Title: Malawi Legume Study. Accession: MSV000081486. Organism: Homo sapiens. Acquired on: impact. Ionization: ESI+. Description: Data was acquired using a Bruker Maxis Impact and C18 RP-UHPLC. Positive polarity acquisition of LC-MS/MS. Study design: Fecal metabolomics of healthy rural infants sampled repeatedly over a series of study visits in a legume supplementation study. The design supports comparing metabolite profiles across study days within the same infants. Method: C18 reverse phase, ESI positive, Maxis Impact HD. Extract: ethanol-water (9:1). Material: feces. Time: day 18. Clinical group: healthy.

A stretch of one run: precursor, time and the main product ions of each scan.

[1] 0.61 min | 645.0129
#m/z|I(rel)
645.0130|999
641.5323|236
140.0581|160
386.9538|160
530.8722|156
622.0664|151
484.9705|146
339.1887|137
153.0155|132
168.0059|132

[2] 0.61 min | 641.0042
#m/z|I(rel)
602.0226|999
431.4539|432
449.7058|365
204.0938|336
356.3746|307
253.9169|288
291.9771|269
304.9529|269
505.2209|269
617.9570|259

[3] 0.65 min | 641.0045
#m/z|I(rel)
641.0035|999
602.0126|849
493.5564|353
619.9466|315
420.8987|263
536.4465|225
582.0029|225
553.0127|218
487.4742|210
518.0283|203

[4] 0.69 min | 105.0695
#m/z|I(rel)
105.0682|999
78.0406|59
103.0508|49
87.0446|38
79.0480|36

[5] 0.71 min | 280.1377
#m/z|I(rel)
136.0741|999
116.0700|679
280.1400|176
150.0581|121
121.0612|108
261.1532|105
147.0417|101
114.0603|99
149.1346|91
262.0714|82

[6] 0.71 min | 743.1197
#m/z|I(rel)
622.0329|999
122.0970|237
623.0321|181
644.0227|155
122.0645|148
366.1346|98
287.9478|96
461.2859|83
415.9619|78
481.9682|76

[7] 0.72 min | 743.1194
#m/z|I(rel)
622.0331|999
122.0972|466
105.0721|149
623.0261|142
477.9882|128
87.1086|115
393.9633|110
540.0069|106
360.1551|95
123.1019|90

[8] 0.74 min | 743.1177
#m/z|I(rel)
622.0302|999
122.0961|776
644.0078|168
204.0940|101
623.0217|90
477.9949|85
558.0301|83
204.9797|74
621.8827|70
376.1291|69

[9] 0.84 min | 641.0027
#m/z|I(rel)
602.0199|999
641.0059|850
455.9780|603
309.9643|355
286.8892|297
518.0225|289
466.0433|281
562.0069|272
507.0122|264
165.0662|248

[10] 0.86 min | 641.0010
#m/z|I(rel)
602.0208|999
476.0403|412
290.9282|376
539.9934|348
469.9991|330
513.4355|284
462.1520|275
180.9721|266
450.0240|266
503.7139|247

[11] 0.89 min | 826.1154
#m/z|I(rel)
622.0291|999
205.0944|255
188.0703|173
623.0345|153
540.0039|121
146.0597|104
289.9398|54
204.0840|50
644.0166|47
621.8383|45

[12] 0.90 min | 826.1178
#m/z|I(rel)
622.0276|999
205.0964|347
188.0699|269
146.0582|128
623.0332|120
144.0796|45
558.0215|43
539.9977|41
478.9899|32
475.9918|31

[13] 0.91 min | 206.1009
#m/z|I(rel)
188.0709|999
146.0596|402
189.0737|145
118.0645|112
144.0797|102
159.0929|79
132.0797|56
170.0607|55
143.0721|46
142.0649|30

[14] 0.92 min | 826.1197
#m/z|I(rel)
622.0311|999
188.0718|266
205.0974|227
623.0277|127
540.0049|87
206.1008|52
189.0785|49
558.0151|48
393.9739|40
203.0547|32

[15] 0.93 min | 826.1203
#m/z|I(rel)
622.0295|999
205.0975|245
188.0709|187
623.0311|145
540.0081|49
558.0134|45
477.9875|32
206.1003|30
146.0605|29
475.9896|27

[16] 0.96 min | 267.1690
#m/z|I(rel)
137.0602|999
250.1461|551
193.0152|515
257.0319|476
211.0260|334
229.0362|327
179.0679|189
171.0422|181
247.0480|173
120.0816|157

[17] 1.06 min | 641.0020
#m/z|I(rel)
641.0051|999
602.0236|546
152.0208|247
208.9661|247
470.1219|217
499.2374|217
339.9256|212
341.9308|200
617.9696|188
400.0562|182

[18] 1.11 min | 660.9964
#m/z|I(rel)
393.9762|999
609.0801|883
425.0521|813
232.0336|744
641.9269|744
382.1111|697
389.4813|697
286.1340|674
480.0923|674
577.8370|651

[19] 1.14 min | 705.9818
#m/z|I(rel)
644.0131|999
645.0095|215
705.9886|213
646.0154|125
602.0308|103
484.1003|82
173.0118|78
621.8666|78
223.9323|70
685.9567|70

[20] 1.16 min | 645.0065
#m/z|I(rel)
645.0148|999
641.5110|152
358.0096|105
180.0694|102
80.9455|99
603.0228|96
637.9644|91
404.9595|85
622.0060|85
517.9662|76

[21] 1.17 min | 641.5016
#m/z|I(rel)
602.0223|999
641.5107|299
374.0122|205
540.0037|201
565.7558|182
582.0175|173
404.9019|163
603.0447|163
498.2537|159
474.4160|149

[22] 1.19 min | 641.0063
#m/z|I(rel)
641.0032|999
602.0305|377
478.0002|235
323.6586|199
519.9922|178
499.9336|167
562.0213|167
392.9475|157
185.9491|152
393.9821|146

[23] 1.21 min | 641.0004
#m/z|I(rel)
641.0057|999
602.0183|372
498.2837|350
379.9704|270
603.0376|248
637.9805|248
354.1590|233
372.7578|226
433.0665|226
419.9627|219

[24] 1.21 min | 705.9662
#m/z|I(rel)
644.0120|999
645.0204|232
657.9814|115
622.0247|100
391.9679|80
435.9720|80
649.9797|80
455.3163|70
287.0087|65
386.9016|65

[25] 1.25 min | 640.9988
#m/z|I(rel)
640.9995|999
602.0110|354
463.8400|138
622.0516|130
561.9933|105
637.9696|103
489.9781|86
287.9514|78
289.9292|76
582.0162|76

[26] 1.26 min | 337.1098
#m/z|I(rel)
337.1047|999
95.0846|63
331.2271|59
224.8537|57
313.2227|49
249.0329|47
258.8912|47
277.1255|47
205.0703|45
316.0695|45

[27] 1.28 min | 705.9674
#m/z|I(rel)
644.0085|999
705.9700|440
602.0309|207
645.0104|207
603.0363|188
641.1066|144
479.4365|124
457.9828|121
390.8540|115
622.0312|112

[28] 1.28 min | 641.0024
#m/z|I(rel)
641.0026|999
602.0268|456
582.0536|164
281.9907|151
279.9346|138
517.9869|125
286.9311|112
606.4781|112
387.1135|108
513.9208|103

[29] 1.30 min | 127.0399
#m/z|I(rel)
127.0385|999
84.9582|768
102.9708|135
93.0221|79
86.9612|51
110.0524|48
120.9809|48

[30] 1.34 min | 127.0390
#m/z|I(rel)
127.0389|999
84.9586|581
102.9511|140
102.9706|128
84.0431|83
109.0999|72
85.0395|69
88.0226|63
120.9726|60
121.0494|54

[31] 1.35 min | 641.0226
#m/z|I(rel)
602.0195|999
582.0245|614
437.9817|504
435.9829|495
311.9509|449
288.9301|394
592.4515|394
425.8955|358
557.4680|348
270.0081|330

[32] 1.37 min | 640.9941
#m/z|I(rel)
641.0022|999
602.0192|238
246.9177|170
287.0194|145
289.9492|140
394.9561|132
622.0359|132
505.5848|128
541.9983|128
617.9735|128

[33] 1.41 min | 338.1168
#m/z|I(rel)
206.1179|999
336.2298|766
234.0813|217
108.0940|186
315.0309|166
165.0490|160
149.0551|150
132.0814|145
162.0919|145
189.0093|145

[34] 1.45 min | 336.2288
#m/z|I(rel)
206.1180|999
252.9975|156
277.1882|143
148.0952|119
195.9457|119
225.9926|119
178.0877|115
107.0466|111
234.9731|102
227.0299|98

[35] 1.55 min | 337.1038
#m/z|I(rel)
337.1056|999
206.1188|238
207.1224|63
272.0059|53
114.0893|50
84.0867|38
331.2128|35
107.0559|31
274.1241|31
318.2215|31

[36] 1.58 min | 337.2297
#m/z|I(rel)
206.1190|999
331.2153|201
313.0487|148
282.0208|131
294.9845|124
319.1940|113
207.1239|109
188.1732|106
147.1060|102
220.0185|95

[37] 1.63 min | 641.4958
#m/z|I(rel)
602.0240|999
455.9821|461
582.0043|351
252.8986|265
492.0015|258
329.9598|250
343.9935|250
245.9407|242
353.9691|219
394.9739|219

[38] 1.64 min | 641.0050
#m/z|I(rel)
641.0030|999
602.0161|362
251.1035|114
498.1390|106
337.8565|97
398.8797|94
455.9855|94
395.1290|91
542.0060|88
551.8392|80

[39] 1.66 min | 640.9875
#m/z|I(rel)
602.0273|999
287.9468|256
518.0092|250
638.9769|232
437.5081|226
438.4930|186
447.9014|186
582.0159|180
341.2913|163
372.8813|157

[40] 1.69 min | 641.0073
#m/z|I(rel)
641.0056|999
602.0202|451
622.0159|141
357.2263|131
538.0101|121
265.9676|114
517.8366|103
204.9747|96
337.1064|96
541.0084|96

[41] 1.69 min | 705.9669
#m/z|I(rel)
644.0125|999
645.0053|121
455.9896|106
602.0025|91
529.9476|65
659.6760|65
358.7917|63
509.0343|63
282.0286|60
503.0690|52

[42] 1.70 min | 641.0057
#m/z|I(rel)
641.0030|999
602.0208|397
292.9823|147
444.0001|109
83.0225|100
190.2189|100
462.7112|100
494.0254|97
639.3174|97
327.8773|91

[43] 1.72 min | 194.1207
#m/z|I(rel)
194.1175|999
135.0412|503
152.0364|165
136.9222|130
108.9622|115
178.9921|99
153.0495|89
116.9607|83
151.0970|73
167.0229|73

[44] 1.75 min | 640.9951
#m/z|I(rel)
641.0017|999
602.0227|558
394.2873|159
341.6648|155
562.0448|151
220.0658|132
291.9334|128
393.9879|128
517.9680|120
553.8600|120

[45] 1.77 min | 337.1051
#m/z|I(rel)
337.1055|999
120.0794|52
317.2093|52
251.1650|44
254.9842|44
317.1036|44
216.0177|41
317.0615|40
226.1464|38
228.1049|38

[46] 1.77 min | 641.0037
#m/z|I(rel)
602.0238|999
641.0034|812
311.0067|298
639.3419|278
603.0209|243
371.9669|236
201.0167|208
526.2503|208
454.2364|201
496.2376|201

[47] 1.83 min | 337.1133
#m/z|I(rel)
159.0591|999
179.0032|899
134.0425|866
227.0393|866
155.9788|832
320.1614|832
331.2284|832
174.9118|799
128.9779|766
254.9512|766

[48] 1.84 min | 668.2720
#m/z|I(rel)
622.0258|999
522.2174|255
204.0846|148
623.0286|132
185.9608|98
302.1115|88
350.1472|88
204.9717|82
423.0813|75
188.0718|73

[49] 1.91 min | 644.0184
#m/z|I(rel)
644.0126|999
641.0000|197
602.0323|71
641.5114|61
622.0292|36
603.0350|24
457.9768|23
642.5048|20
641.8195|19
523.6768|19

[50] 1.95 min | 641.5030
#m/z|I(rel)
602.0219|999
603.0223|380
641.5059|380
517.9965|314
418.1529|305
227.9248|272
433.8999|264
601.9585|239
247.9336|223
284.1374|223

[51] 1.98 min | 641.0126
#m/z|I(rel)
602.0272|999
622.0298|433
582.0194|404
138.0532|345
561.9968|338
161.1016|264
222.9893|235
289.9518|235
312.1903|235
315.1024|235

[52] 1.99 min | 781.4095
#m/z|I(rel)
781.4101|999
187.1059|349
355.2009|257
199.1108|184
622.0325|167
416.1736|114
188.1171|112
169.0934|109
356.1999|109
230.1206|106

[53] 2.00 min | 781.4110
#m/z|I(rel)
781.4108|999
187.1069|700
367.2018|433
171.1135|248
229.1176|223
595.3126|220
355.2015|216
258.1459|200
644.0166|200
199.1088|165

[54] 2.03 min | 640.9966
#m/z|I(rel)
602.0137|999
582.0236|542
441.8982|322
229.0253|313
622.0159|313
637.2891|305
326.9171|288
545.5781|288
277.0829|254
388.1328|246

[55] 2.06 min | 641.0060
#m/z|I(rel)
641.0057|999
602.0270|794
622.0148|333
582.0122|238
227.9624|194
405.9170|187
562.0258|165
638.9894|161
130.9997|157
571.2525|150

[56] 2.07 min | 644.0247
#m/z|I(rel)
641.0040|999
602.0248|759
603.0220|257
539.9996|251
589.1516|228
483.1537|211
582.0044|205
503.8979|200
455.9843|194
642.0147|194

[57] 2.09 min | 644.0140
#m/z|I(rel)
644.0128|999
641.0022|170
602.0184|101
641.4902|30
582.0154|19
517.0093|18
642.0035|18
128.0409|17
263.9352|17
517.9964|17

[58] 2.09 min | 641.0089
#m/z|I(rel)
602.0231|999
641.0053|536
204.9753|199
374.0233|143
270.9094|138
325.0535|134
392.1385|125
435.6530|125
603.0292|125
372.9828|121

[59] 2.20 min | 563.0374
#m/z|I(rel)
293.0126|999
295.0089|131
294.0212|130
156.0106|70
296.0595|63
311.0357|61
322.9780|42
355.9162|39
118.9953|37
414.1553|37

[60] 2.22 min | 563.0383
#m/z|I(rel)
293.0151|999
294.0158|195
295.0121|109
271.0308|56
344.9997|36
334.0430|34
512.9673|33
292.9445|33
293.1466|31
407.1589|29

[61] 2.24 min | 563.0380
#m/z|I(rel)
293.0128|999
294.0189|226
311.0231|120
295.0110|80
272.0594|41
344.9968|41
303.9902|39
488.1122|38
445.8604|33
470.5443|30

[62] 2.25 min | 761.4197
#m/z|I(rel)
761.4207|999
314.1691|686
315.1715|239
349.1921|217
450.6998|152
582.0162|152
607.3384|143
448.2538|140
450.2680|140
420.2584|130

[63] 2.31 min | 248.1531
#m/z|I(rel)
225.0903|999
248.1531|771
229.2020|651
155.1154|456
147.0425|256
226.0939|228
181.0658|195
131.0480|131
240.1656|125
91.0566|114

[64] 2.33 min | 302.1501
#m/z|I(rel)
159.0920|999
285.1217|795
132.0818|527
116.0716|237
144.0815|230
160.0938|189
171.0777|174
286.1247|166
125.0699|129
116.0562|121

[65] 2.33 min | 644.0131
#m/z|I(rel)
644.0165|999
641.0092|162
602.0208|129
642.0356|82
582.0127|70
186.0758|65
641.5050|64
370.1535|41
551.1644|41
559.0779|39

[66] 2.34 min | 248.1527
#m/z|I(rel)
248.1522|999
225.0915|801
229.2010|517
155.1184|290
226.0946|122
240.1432|116
112.1114|109
120.0575|107
119.0477|92
230.2058|82

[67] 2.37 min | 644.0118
#m/z|I(rel)
644.0113|999
641.0021|221
602.0160|79
641.8866|71
425.5193|48
621.9786|48
545.6458|42
576.0809|42
549.1531|41
641.4882|41

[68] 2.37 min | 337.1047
#m/z|I(rel)
337.1060|999
150.9414|73
262.0274|67
187.0494|60
255.0915|55
226.1188|54
219.0791|51
162.1034|47
205.0105|46
224.0385|42

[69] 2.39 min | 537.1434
#m/z|I(rel)
371.0810|999
241.0364|750
389.0922|722
223.0281|553
390.0927|334
205.0182|290
224.0332|252
242.0433|147
187.0087|104
259.0444|82

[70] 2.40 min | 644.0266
#m/z|I(rel)
640.9969|999
602.0242|988
528.0191|466
639.9728|431
357.2722|409
244.1305|397
86.0968|375
585.0884|375
266.0555|341
562.0141|341

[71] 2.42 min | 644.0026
#m/z|I(rel)
644.0095|999
640.9960|151
602.0134|116
504.0746|73
569.0878|65
504.8265|59
354.9925|56
312.0167|55
169.9832|53
285.9510|53

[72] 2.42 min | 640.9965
#m/z|I(rel)
602.0283|999
603.0171|219
557.9734|180
518.5475|174
169.0131|168
401.0003|168
204.9649|163
208.9789|157
233.1225|157
387.0722|157

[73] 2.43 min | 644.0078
#m/z|I(rel)
644.0098|999
602.0226|271
641.0033|253
582.0135|177
641.0457|142
282.1148|117
641.5305|92
235.0571|90
361.1863|90
540.6974|90

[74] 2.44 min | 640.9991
#m/z|I(rel)
640.9995|999
602.0226|668
534.5679|274
127.0591|248
276.9817|242
603.0416|242
562.7404|235
367.1506|223
309.1530|216
341.1241|210

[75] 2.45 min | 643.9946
#m/z|I(rel)
640.9980|999
602.0255|675
517.9961|666
183.1483|628
456.6870|476
212.9265|438
641.5100|409
603.0242|399
471.9712|342
308.0529|333

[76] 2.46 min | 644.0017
#m/z|I(rel)
644.0101|999
641.0059|235
602.0214|119
641.4987|55
213.1228|43
416.9761|42
455.9910|40
472.6935|33
169.1423|32
515.6522|32

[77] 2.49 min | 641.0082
#m/z|I(rel)
641.0062|999
602.0175|859
245.9439|269
501.9840|247
213.1205|220
393.9594|215
168.0737|193
609.5492|193
311.2968|188
622.0265|183

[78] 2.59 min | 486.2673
#m/z|I(rel)
177.0549|999
222.1111|280
178.0527|264
421.0437|248
310.1985|227
418.1894|227
335.4140|222
292.2111|201
310.2198|201
363.1180|201

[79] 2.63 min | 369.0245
#m/z|I(rel)
229.9198|999
247.9337|904
323.9722|904
350.0184|856
155.0833|785
339.2172|785
348.7325|785
338.7015|714
245.2318|690
318.0801|690

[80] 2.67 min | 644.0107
#m/z|I(rel)
644.0082|999
641.0069|211
282.1269|64
518.0302|64
602.0265|60
581.9881|50
455.9944|49
571.8973|49
458.4794|43
552.0524|43

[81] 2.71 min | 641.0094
#m/z|I(rel)
602.0211|999
641.0013|737
570.6771|242
406.8419|206
498.0449|206
469.9601|201
517.1013|196
229.7907|180
265.0062|149
518.3707|149

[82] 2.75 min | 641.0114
#m/z|I(rel)
602.0192|999
582.0125|876
518.0002|630
622.0280|575
271.9282|492
241.0084|479
383.4630|465
297.0831|452
421.9757|438
482.6810|438

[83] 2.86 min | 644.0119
#m/z|I(rel)
644.0121|999
641.0046|245
602.0244|156
642.0206|44
641.5208|43
521.9941|34
332.1136|33
191.9945|32
583.0112|31
327.1005|30

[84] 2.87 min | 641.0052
#m/z|I(rel)
640.9982|999
602.0212|308
203.1063|232
147.0831|227
261.0279|211
518.0199|205
97.0758|200
186.0777|194
603.0458|194
615.0771|184

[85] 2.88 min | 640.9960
#m/z|I(rel)
641.0001|999
602.0187|382
471.1119|133
575.0585|133
430.3761|119
343.0479|116
615.1703|116
622.0450|116
140.0742|109
290.9846|105

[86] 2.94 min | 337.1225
#m/z|I(rel)
283.1045|999
213.0815|523
329.1815|507
215.0259|492
268.9387|492
301.1234|492
225.0800|476
215.0116|460
239.9377|460
299.2431|444

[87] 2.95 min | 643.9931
#m/z|I(rel)
641.5050|999
641.0146|922
602.0253|301
582.0131|295
622.0297|275
132.0491|224
327.8995|211
175.2185|192
515.2219|192
605.9088|192

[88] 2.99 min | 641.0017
#m/z|I(rel)
641.0031|999
221.0790|225
246.9283|156
394.1360|151
287.0532|137
383.1762|137
300.1174|133
457.7943|133
513.1054|133
191.0644|124

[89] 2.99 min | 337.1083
#m/z|I(rel)
337.1065|999
332.2303|111
317.1104|54
323.2265|54
175.0691|52
229.0085|50
110.0691|48
313.0416|48
248.1220|46
266.0952|44

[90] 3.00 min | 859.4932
#m/z|I(rel)
859.4881|999
643.3923|263
397.2513|225
316.1956|204
217.1219|201
296.2014|180
544.3121|163
644.3821|148
513.3510|133
483.4854|127

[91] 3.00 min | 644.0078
#m/z|I(rel)
644.0083|999
641.0078|277
602.0261|264
582.0175|86
491.0546|84
126.1309|75
214.0391|74
494.2140|66
604.0317|66
282.1525|65

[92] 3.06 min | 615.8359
#m/z|I(rel)
243.9425|999
289.9412|830
393.9714|746
558.0159|733
269.9350|694
267.9426|629
227.9286|623
274.9341|610
540.0059|597
246.9190|539

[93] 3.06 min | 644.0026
#m/z|I(rel)
644.0078|999
641.0065|341
602.0209|233
641.4670|170
393.4801|114
547.1377|114
622.0596|108
623.2168|105
615.8387|102
166.0622|99

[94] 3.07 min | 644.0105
#m/z|I(rel)
644.0121|999
602.0185|163
641.0040|142
641.5038|118
511.8444|56
642.3212|51
317.1663|49
465.1419|49
641.0609|47
220.1247|46

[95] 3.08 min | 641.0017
#m/z|I(rel)
640.9996|999
602.0295|768
540.0038|259
514.8806|251
597.9588|245
521.1703|230
346.1785|224
338.8800|217
457.9927|217
185.1632|210

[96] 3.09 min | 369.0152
#m/z|I(rel)
360.0153|999
349.0052|841
146.0685|463
251.0671|421
367.2090|400
307.9764|379
349.9633|368
319.1078|358
354.1487|358
310.7950|337

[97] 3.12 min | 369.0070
#m/z|I(rel)
110.9325|999
276.9959|923
348.7724|923
247.9338|905
353.9009|792
93.0602|773
289.0465|754
338.9967|754
254.9276|716
349.0053|716

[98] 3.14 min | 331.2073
#m/z|I(rel)
331.2091|999
149.0576|266
329.1864|168
218.0458|65
310.0907|65
211.8642|63
301.0619|63
256.0454|59
280.9839|59
318.1377|59

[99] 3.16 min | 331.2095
#m/z|I(rel)
331.2092|999
149.0583|124
329.1951|119
245.9660|112
162.0633|87
185.7752|87
239.0523|80
136.0466|71
122.0625|64
309.1722|64

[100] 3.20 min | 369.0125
#m/z|I(rel)
349.0117|999
247.9360|839
367.2076|785
207.0417|731
147.0430|642
244.9188|624
155.0019|606
178.0040|606
140.0665|571
366.0646|571

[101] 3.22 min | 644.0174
#m/z|I(rel)
644.0093|999
640.9934|129
602.0312|93
641.4975|93
361.0615|59
542.6365|44
622.0364|44
459.9468|38
457.2561|37
582.0198|35

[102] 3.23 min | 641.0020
#m/z|I(rel)
641.0059|999
602.0261|883
370.4550|341
393.9699|302
562.0040|271
628.5988|271
321.0905|263
120.0824|256
542.0034|256
114.0538|217

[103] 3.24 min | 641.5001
#m/z|I(rel)
602.0205|999
539.0462|280
518.0239|259
541.0098|259
581.2521|259
266.9933|251
359.6873|251
282.0799|244
316.1367|244
130.0655|230

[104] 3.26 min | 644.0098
#m/z|I(rel)
644.0130|999
641.0082|283
602.0200|121
641.4971|76
622.0265|72
190.1351|47
413.7826|39
347.9691|38
637.9934|35
641.2656|33

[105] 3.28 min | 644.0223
#m/z|I(rel)
641.0067|999
641.4987|311
215.1386|277
601.9935|268
642.3235|230
560.2182|206
283.0985|177
425.1763|177
474.1104|177
622.0297|177

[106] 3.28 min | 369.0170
#m/z|I(rel)
203.0950|999
285.9637|880
229.1040|856
135.1258|833
254.1856|809
339.0933|809
338.7527|785
126.1372|761
215.0199|738
173.0456|714

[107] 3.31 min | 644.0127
#m/z|I(rel)
644.0139|999
641.0046|345
602.0250|212
601.9808|116
622.0267|107
530.6100|98
262.1732|87
481.1518|77
435.9804|72
439.5149|70

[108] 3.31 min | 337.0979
#m/z|I(rel)
331.2134|999
277.1017|817
257.1342|750
282.0853|704
277.0088|636
185.1195|590
216.8745|522
180.9330|500
213.9489|477
227.1156|477

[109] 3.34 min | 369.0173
#m/z|I(rel)
357.0617|999
247.9346|932
213.9173|910
305.6707|888
296.9404|821
338.9971|821
192.0561|799
350.0273|799
263.0732|777
350.0013|777

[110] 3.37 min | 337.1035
#m/z|I(rel)
337.1058|999
247.0483|75
309.1678|68
314.9545|63
222.8984|54
173.0621|49
229.0716|49
335.2151|43
289.1007|41
331.2486|41

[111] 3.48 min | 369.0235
#m/z|I(rel)
339.0085|999
349.0030|767
311.9607|500
309.9915|441
345.2173|430
287.9554|395
331.1874|395
366.1459|395
238.0034|383
278.8763|372

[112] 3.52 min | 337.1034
#m/z|I(rel)
337.1078|999
279.0312|57
207.0643|49
239.0000|47
278.1140|43
331.2213|43
168.9822|40
192.0396|39
231.0912|38
302.1227|38

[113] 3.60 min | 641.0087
#m/z|I(rel)
641.0092|999
602.0266|399
622.0254|378
485.5721|223
602.2740|202
250.9751|197
619.2531|176
502.0157|166
232.9657|160
244.0459|155

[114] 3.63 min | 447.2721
#m/z|I(rel)
447.2697|999
430.3357|194
382.2114|126
234.9339|109
190.9413|104
382.0170|98
133.0298|87
254.9551|87
267.1125|76
344.8496|74

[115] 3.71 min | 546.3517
#m/z|I(rel)
546.3483|999
510.3258|323
156.0786|279
492.3286|198
537.7229|141
511.3491|131
319.2421|128
544.6306|124
520.0099|114
526.3479|111

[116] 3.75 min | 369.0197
#m/z|I(rel)
360.0148|999
359.0122|954
263.0442|730
338.6665|715
233.1185|552
211.9417|537
340.0038|537
239.0688|507
278.9861|492
313.9778|492

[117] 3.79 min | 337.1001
#m/z|I(rel)
324.1405|999
116.9959|692
207.1373|634
250.8200|634
126.0869|557
215.1541|557
292.1106|557
318.1072|538
159.0776|519
288.1489|519

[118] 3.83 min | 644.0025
#m/z|I(rel)
644.0061|999
602.0248|249
641.0067|168
133.1045|72
519.9242|65
622.0193|63
578.0068|57
423.0343|54
548.9479|52
577.3898|52
